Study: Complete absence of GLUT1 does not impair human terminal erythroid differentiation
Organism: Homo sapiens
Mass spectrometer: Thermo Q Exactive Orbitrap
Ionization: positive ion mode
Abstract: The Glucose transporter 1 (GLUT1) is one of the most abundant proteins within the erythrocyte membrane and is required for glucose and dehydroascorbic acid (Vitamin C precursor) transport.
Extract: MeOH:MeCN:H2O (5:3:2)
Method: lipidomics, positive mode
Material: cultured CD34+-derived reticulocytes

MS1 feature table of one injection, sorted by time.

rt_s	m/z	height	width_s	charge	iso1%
26	308.975	3.3e4	16	-	-
27	147.113	1.3e5	21	-	-
27	457.198	1.0e5	13	-	-
27	229.047	4.1e4	27	-	-
27	225.058	3.2e4	27	-	-
27	135.084	3.0e4	23	-	-
27	350.002	2.7e4	18	-	-
27	136.062	2.7e4	88	-	-
28	163.112	7.7e4	5	-	-
28	252.163	4.6e4	16	-	-
28	241.036	4.1e4	56	-	-
28	156.079	4.0e4	33	-	-
29	140.105	1.5e5	59	-	-
29	467.204	1.4e5	5	-	-
29	154.120	1.3e5	57	-	-
29	329.149	3.7e4	8	-	-
29	240.976	2.8e4	51	-	-
29	140.995	2.5e4	84	-	-
29	282.949	2.4e4	35	-	-
29	506.203	2.2e4	7	-	-
31	180.978	3.9e4	50	-	-
31	206.028	3.6e4	35	-	-
32	579.361	9.5e4	5	-	-
32	239.127	5.9e4	7	-	-
32	280.954	5.6e4	51	-	-
32	221.117	3.3e4	10	-	-
32	362.759	2.5e4	13	-	-
33	259.169	1.8e5	4	-	-
33	434.780	1.6e5	9	-	-
33	513.322	1.4e5	4	-	-
33	362.957	6.4e4	31	-	-
33	469.364	5.5e4	8	-	-
33	158.154	5.0e4	7	-	-
33	378.931	4.2e4	29	-	-
33	317.136	4.0e4	5	-	-
33	869.556	4.0e4	7	-	-
33	288.992	3.1e4	29	-	-
33	215.125	3.0e4	48	-	-
33	181.033	2.2e4	5	-	-
35	266.139	1.5e5	4	-	-
35	262.982	1.3e5	39	-	-
35	430.244	1.2e5	4	-	-
35	920.557	9.5e4	5	-	-
35	469.296	9.0e4	5	-	-
35	159.042	8.2e4	8	-	-
35	179.035	4.3e4	73	-	-
35	235.050	4.2e4	13	-	-
36	251.000	1.4e5	5	-	-
36	788.479	1.4e5	5	-	-
36	223.064	1.3e5	7	-	-
36	832.505	1.1e5	5	-	-
36	146.165	8.2e4	61	-	-
36	281.175	2.8e4	10	-	-
36	279.194	2.5e4	8	-	-
36	239.200	2.3e4	60	-	-
37	700.427	1.2e5	5	-	-
37	744.452	1.0e5	5	-	-
37	868.552	8.8e4	8	-	-
37	184.133	1.9e4	59	-	-
39	269.128	9.2e4	14	-	-
39	612.374	8.0e4	5	-	-
39	149.060	5.6e4	7	-	-
39	277.216	2.9e4	14	-	-
39	219.138	2.4e4	7	-	-
40	337.105	6.7e4	7	-	-
40	298.187	5.0e4	25	-	-
40	188.176	2.3e4	37	-	-
41	239.119	2.4e4	17	-	-
41	239.127	1.4e4	9	-	-
42	415.212	1.8e5	7	-	-
42	322.993	2.8e4	44	-	-
42	239.978	1.6e4	17	-	-
42	299.110	1.4e4	14	-	-
45	259.169	1.8e5	7	-	-
45	359.327	1.1e5	5	-	-
45	455.312	1.0e5	5	-	-
45	167.070	9.9e4	5	-	-
45	423.289	7.8e4	4	-	-
45	297.159	4.4e4	34	-	-
45	193.122	4.3e4	7	-	-
45	395.243	3.7e4	5	-	-
45	219.174	2.8e4	12	-	-
45	304.966	1.5e4	14	-	-
45	198.989	1.5e4	18	-	-
45	220.206	1.2e4	14	-	-
46	1055.298	1.9e4	30	-	-
46	463.131	1.6e4	30	-	-
46	1021.305	1.5e4	7	-	-
48	226.109	2.1e4	33	-	-
48	987.235	1.6e4	12	-	-
48	669.222	1.4e4	10	-	-
49	228.269	5.3e4	7	-	-
49	188.128	1.6e4	29	-	-
49	299.062	1.6e4	13	-	-
49	225.072	1.6e4	22	-	-
49	172.097	1.3e4	12	-	-
50	271.275	1.9e4	5	-	-
50	341.109	1.4e4	16	-	-
50	198.149	1.3e4	16	-	-
52	1177.210	2.7e4	91	-	-
